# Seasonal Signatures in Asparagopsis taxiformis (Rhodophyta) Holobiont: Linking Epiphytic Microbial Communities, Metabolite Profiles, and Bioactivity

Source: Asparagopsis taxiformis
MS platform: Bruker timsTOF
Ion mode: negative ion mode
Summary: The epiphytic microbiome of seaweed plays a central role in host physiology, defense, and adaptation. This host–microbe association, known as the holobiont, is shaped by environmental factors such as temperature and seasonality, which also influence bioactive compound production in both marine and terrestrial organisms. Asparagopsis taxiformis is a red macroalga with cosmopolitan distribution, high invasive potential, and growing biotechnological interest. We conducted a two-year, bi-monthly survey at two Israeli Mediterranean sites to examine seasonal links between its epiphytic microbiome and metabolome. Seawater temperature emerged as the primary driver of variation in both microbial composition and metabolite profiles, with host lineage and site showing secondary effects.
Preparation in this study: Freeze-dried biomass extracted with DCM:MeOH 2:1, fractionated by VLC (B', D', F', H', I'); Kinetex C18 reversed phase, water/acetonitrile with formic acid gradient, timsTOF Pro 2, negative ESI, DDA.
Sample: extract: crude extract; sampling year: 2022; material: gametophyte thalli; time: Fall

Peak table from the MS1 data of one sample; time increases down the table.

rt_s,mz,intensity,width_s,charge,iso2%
31,222.0305,1.7e4,6,-,-
31,241.1197,1.6e4,7,-,-
31,124.0076,1.3e4,8,-,-
31,187.1089,1.3e4,8,-,-
31,233.0668,1.3e4,6,-,-
31,231.9958,1.2e4,6,-,-
31,277.0063,1.2e4,9,-,-
31,246.0753,1.2e4,7,-,-
31,421.0355,1.1e4,9,-,-
31,244.1305,1.1e4,6,-,-
31,176.0097,1.1e4,8,-,-
31,453.1996,1.0e4,8,-,-
31,243.0990,9.7e3,9,-,-
31,217.1198,9.5e3,6,-,-
31,229.1562,9.3e3,7,-,-
31,379.0836,8.6e3,8,-,-
31,341.1092,8.6e3,12,-,-
31,180.0668,8.5e3,7,-,-
31,198.0749,8.0e3,8,-,-
31,245.1147,7.2e3,9,-,-
31,108.9021,5.8e3,8,-,-
31,114.0561,5.6e3,8,-,-
31,119.0351,5.4e3,9,-,-
31,235.0732,5.4e3,7,-,-
31,164.0386,4.9e3,8,-,-
31,201.1248,4.8e3,6,-,-
31,173.0933,4.8e3,8,-,-
31,133.0508,4.8e3,8,-,-
31,111.0201,4.7e3,6,-,-
31,355.0014,4.2e3,7,-,-
31,281.1126,4.1e3,8,-,-
31,324.9871,4.0e3,6,-,-
31,152.0388,3.8e3,8,-,-
31,238.9940,3.2e3,10,-,-
31,475.1815,3.1e3,8,-,-
31,106.9808,3.1e3,8,-,-
31,131.0464,2.9e3,8,-,-
31,256.1311,2.8e3,8,-,-
31,145.0621,2.6e3,8,-,-
31,181.0715,2.4e3,8,-,-
32,266.8178,1.0e5,6,-,-
32,164.0718,5.9e4,7,1,-
32,311.0519,2.0e4,9,-,-
32,147.0454,1.5e4,8,-,-
32,602.2848,8.3e3,7,-,-
32,145.0984,8.2e3,11,-,-
32,335.0963,8.0e3,8,-,-
32,313.0491,6.4e3,8,-,-
32,216.0880,6.4e3,9,-,-
32,523.2530,6.3e3,7,-,-
32,442.2313,6.2e3,7,-,-
32,395.1938,5.8e3,7,-,-
32,286.1779,5.3e3,7,-,-
32,140.9196,4.4e3,15,-,-
32,682.3793,4.3e3,5,-,-
32,356.9991,3.7e3,7,-,-
32,259.1089,3.5e3,7,-,-
32,371.0061,3.4e3,7,-,-
32,120.9095,2.8e3,8,-,-
34,178.9785,6.8e3,6,-,-
34,275.0754,5.5e3,10,-,-
34,188.9058,5.2e3,14,-,-
34,142.9175,4.9e3,10,-,-
34,152.9376,4.7e3,7,-,-
34,181.0096,2.4e3,7,-,-
36,176.9815,1.5e4,8,-,-
36,283.0291,8.7e3,8,-,-
36,335.0850,8.0e3,4,-,-
36,134.9711,5.8e3,6,-,-
36,272.0996,4.5e3,7,-,-
36,241.0183,3.9e3,6,-,-
37,201.0258,1.9e5,15,1,15
37,159.0152,2.4e4,8,1,16
37,187.0102,9.1e3,11,1,14
37,301.0273,8.2e3,8,1,32
37,117.0046,5.2e3,7,-,-
37,236.9929,3.2e3,9,-,-
39,343.0380,1.2e4,9,1,35
39,157.0359,1.2e4,14,1,-
39,143.0203,5.6e3,12,-,-
39,174.9934,2.6e3,75,-,-
39,115.0252,2.6e3,9,-,-
43,170.9438,6.4e3,18,-,-
44,168.9467,1.1e4,15,-,-
45,261.8375,6.4e3,14,-,-
46,263.8356,6.8e3,13,-,-
51,309.8237,3.2e4,18,-,-
54,144.9650,1.1e4,11,-,-
56,132.9842,2.4e3,44,-,-
62,217.0034,1.0e4,190,-,-
74,100.9732,2.4e3,87,-,-
113,246.9300,2.5e3,229,-,-
122,140.9658,2.4e3,143,-,-
233,288.8875,3.0e3,216,-,-
235,194.9061,6.4e3,181,-,-
241,328.8801,4.6e3,233,-,-
248,222.9152,5.1e3,270,-,-
258,420.1877,2.9e3,7,-,-
261,650.3890,4.0e3,13,1,-
277,156.9433,2.3e3,265,-,-
